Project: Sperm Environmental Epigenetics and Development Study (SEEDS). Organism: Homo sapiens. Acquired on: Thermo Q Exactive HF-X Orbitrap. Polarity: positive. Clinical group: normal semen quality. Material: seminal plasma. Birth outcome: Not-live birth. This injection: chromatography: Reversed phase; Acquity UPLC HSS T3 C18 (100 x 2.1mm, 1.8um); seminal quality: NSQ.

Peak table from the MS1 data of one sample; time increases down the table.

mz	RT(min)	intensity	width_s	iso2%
223.1304	11.50	5.4e6	6	-
434.2900	11.50	4.0e6	8	-
215.1642	11.50	3.2e6	6	-
183.1380	11.50	9.8e5	6	-
245.9852	11.53	1.6e6	83	-
207.1355	11.55	1.3e6	11	-
315.1953	11.58	6.8e6	11	-
401.2297	11.58	6.7e6	6	-
297.1847	11.58	4.5e6	6	-
361.2371	11.58	3.9e6	6	-
374.2017	11.58	3.5e6	11	-
389.1634	11.58	1.9e6	13	-
334.2091	11.58	1.4e6	11	-
159.1574	11.61	6.5e6	5	-
405.2270	11.61	5.2e6	6	-
181.1393	11.61	2.3e6	5	-
113.0598	11.61	9.7e5	8	-
163.9767	11.63	2.4e7	8	-
351.2164	11.63	2.4e6	6	-
373.1984	11.66	1.7e7	11	-
333.2058	11.66	7.4e6	11	-
263.1639	11.66	4.4e6	13	-
343.2266	11.69	2.0e6	6	-
325.2160	11.69	1.1e6	10	-
266.1724	11.71	1.7e7	5	-
226.1800	11.71	1.1e7	5	-
244.1906	11.71	1.0e7	5	-
401.2297	11.71	4.9e6	5	-
417.1948	11.71	9.8e5	11	-
120.9794	11.74	1.7e7	69	-
145.0496	11.74	1.1e6	16	-
395.2402	11.74	7.9e5	6	-
179.1067	11.77	5.6e6	5	-
83.0216	11.77	1.4e6	81	-
223.0957	11.77	1.0e6	8	-
241.1408	11.77	9.3e5	13	-
235.1304	11.79	2.5e6	6	-
134.1176	11.82	1.7e7	8	-
267.1565	11.82	3.0e6	6	-
167.0227	11.82	2.9e6	272	-
193.0384	11.82	2.0e6	108	-
227.1641	11.82	1.3e6	8	-
480.2747	11.82	9.6e5	9	-
151.0053	11.84	2.0e7	6	-
173.0288	11.84	1.4e7	62	-
84.9597	11.84	9.3e6	53	-
237.1460	11.84	2.3e6	17	-
172.1696	11.84	1.8e6	4	-
163.9767	11.87	2.4e7	62	-
211.1304	11.87	1.8e6	6	-
303.2316	11.87	1.3e6	5	-
260.0008	11.87	1.1e6	225	-
183.1744	11.87	9.8e5	6	-
134.1176	11.89	1.7e7	11	-
243.1954	11.89	8.1e6	6	-
95.0856	11.89	6.3e6	6	-
175.1482	11.89	4.9e6	6	-
193.1588	11.89	4.7e6	6	-
109.1013	11.89	4.5e6	8	-
312.1480	11.89	4.0e6	6	-
211.1692	11.89	4.0e6	6	-
268.1881	11.89	3.0e6	6	-
81.0699	11.89	1.9e6	8	-
88.9910	11.92	1.0e6	258	-
279.0932	11.95	3.0e6	5	-
317.2110	12.00	1.6e7	6	-
335.2215	12.00	1.2e7	6	-
355.1878	12.00	9.9e6	6	-
299.2004	12.00	9.0e6	6	-
450.3214	12.00	5.8e6	9	-
333.2059	12.00	5.6e6	6	-
448.3058	12.00	4.8e6	12	-
315.1954	12.00	3.0e6	6	-
391.1790	12.00	2.9e6	4	-
423.2054	12.00	1.5e6	4	-
271.2055	12.00	1.1e6	6	-
289.2161	12.00	1.1e6	4	-
397.1961	12.00	9.8e5	4	-
370.2587	12.00	8.8e5	11	-
409.1520	12.00	8.7e5	12	-
145.0496	12.02	1.1e6	8	-
118.9791	12.05	2.0e7	33	-
120.9794	12.05	1.9e7	25	-
182.0236	12.05	1.3e7	31	-
163.9875	12.05	1.1e7	31	-
134.9965	12.05	7.6e6	12	-
155.0296	12.05	5.0e6	275	-
149.9975	12.05	5.0e6	306	-
131.1180	12.05	1.2e6	289	-
247.1304	12.05	1.0e6	8	-
227.9746	12.05	9.6e5	189	-
121.0173	12.07	1.8e6	232	-
274.2739	12.10	2.2e7	5	-
183.0805	12.10	6.0e6	6	-
301.2160	12.12	1.7e7	5	-
337.2370	12.12	1.6e7	5	-
319.2266	12.12	1.4e7	5	-
484.3058	12.15	4.1e6	4	-
145.0496	12.15	1.1e6	84	-
355.1877	12.18	6.0e6	5	-
239.1252	12.18	1.5e6	7	-
423.2051	12.20	1.6e7	4	-
391.1789	12.20	1.6e7	4	-
289.2159	12.20	1.5e7	5	-
265.2160	12.20	1.3e7	5	-
245.1899	12.20	1.1e7	4	-
291.1952	12.20	8.0e6	7	-
273.1846	12.20	7.8e6	5	-
91.0542	12.20	6.7e6	5	-
207.1014	12.20	5.8e6	5	-
247.2055	12.20	5.3e6	7	-
131.0856	12.20	5.2e6	5	-
227.1793	12.20	4.6e6	4	-
105.0699	12.20	4.5e6	5	-
255.1742	12.20	4.3e6	4	-
145.1012	12.20	4.1e6	7	-
275.2004	12.20	4.0e6	5	-
117.0699	12.20	3.9e6	7	-
129.0699	12.20	3.9e6	7	-
373.1983	12.20	3.7e6	5	-
119.0856	12.20	3.1e6	5	-
151.1118	12.20	3.1e6	8	-
161.0961	12.20	3.1e6	4	-
147.0805	12.20	2.5e6	7	-
203.1430	12.20	2.1e6	4	-
94.0414	12.20	2.0e6	5	-
167.1067	12.20	1.9e6	5	-
159.1169	12.20	1.9e6	4	-
107.0492	12.20	1.8e6	5	-
225.1117	12.20	1.8e6	5	-
371.1827	12.20	1.6e6	7	-
109.0649	12.20	1.6e6	5	-
411.1655	12.20	1.5e6	5	-
387.2138	12.20	1.5e6	7	-
121.1013	12.20	1.3e6	5	-
191.1066	12.20	1.3e6	4	-
219.1377	12.20	1.3e6	7	-
135.0805	12.20	1.3e6	5	-
107.0856	12.20	1.2e6	5	-
93.0699	12.20	1.2e6	5	-
385.1984	12.20	1.2e6	7	-
121.0649	12.20	1.1e6	7	-
357.2032	12.20	1.1e6	4	-
135.1169	12.20	1.1e6	5	-
163.1118	12.20	8.1e5	5	-
193.1201	12.21	1.3e6	8	-
209.1536	12.24	2.5e6	6	-
427.2666	12.24	2.2e6	5	-
223.1667	12.24	1.2e6	16	-
84.9597	12.26	8.2e6	169	-
134.9965	12.26	6.9e6	13	-
230.2478	12.26	3.5e6	5	-
482.2902	12.26	3.4e6	8	-
263.0560	12.26	3.2e6	26	-
235.1309	12.26	1.4e6	7	-
291.1564	12.26	1.2e6	5	-
255.1565	12.29	1.0e7	6	-
171.1380	12.29	1.1e6	11	-
391.2089	12.32	2.1e7	9	-
290.2687	12.32	1.5e7	5	-
333.2058	12.32	1.4e7	6	-
315.1953	12.32	4.4e6	6	-
351.2162	12.32	4.3e6	6	-
331.1880	12.32	2.0e6	6	-
305.2109	12.32	1.8e6	9	-
297.1847	12.32	1.5e6	12	-
116.9840	12.32	1.4e6	23	-
309.2049	12.32	9.6e5	6	-
151.0053	12.34	2.1e7	8	-
223.1312	12.34	1.2e6	12	-
327.0079	12.37	1.6e7	5	96
353.2320	12.37	1.5e7	7	-
352.9839	12.37	1.1e7	5	9
317.2110	12.37	9.6e6	6	-
331.0019	12.37	5.0e6	7	-
357.2034	12.37	4.1e6	9	-
131.0105	12.37	3.3e6	5	-
174.9922	12.37	1.0e6	5	-
275.2004	12.39	8.5e6	5	-
289.2160	12.39	7.3e6	5	-
251.0000	12.39	2.5e6	7	-
247.2056	12.39	2.2e6	5	-
252.9971	12.39	1.6e6	7	-
219.1380	12.39	1.1e6	8	-
221.1526	12.39	9.1e5	7	-
393.1946	12.41	1.8e7	5	-
291.2316	12.41	1.6e7	4	-
273.2211	12.41	1.6e7	4	-
277.2160	12.41	1.4e7	4	-
425.2208	12.41	1.2e7	5	-
355.1877	12.41	1.0e7	5	-
283.2054	12.41	9.9e6	4	-
399.2116	12.41	6.9e6	4	-
91.0543	12.41	5.6e6	4	-
191.1066	12.41	4.2e6	4	-
105.0699	12.41	3.7e6	4	-
131.0856	12.41	3.3e6	4	-
145.1012	12.41	2.8e6	4	-
439.2002	12.41	2.6e6	4	-
193.1223	12.41	2.3e6	4	-
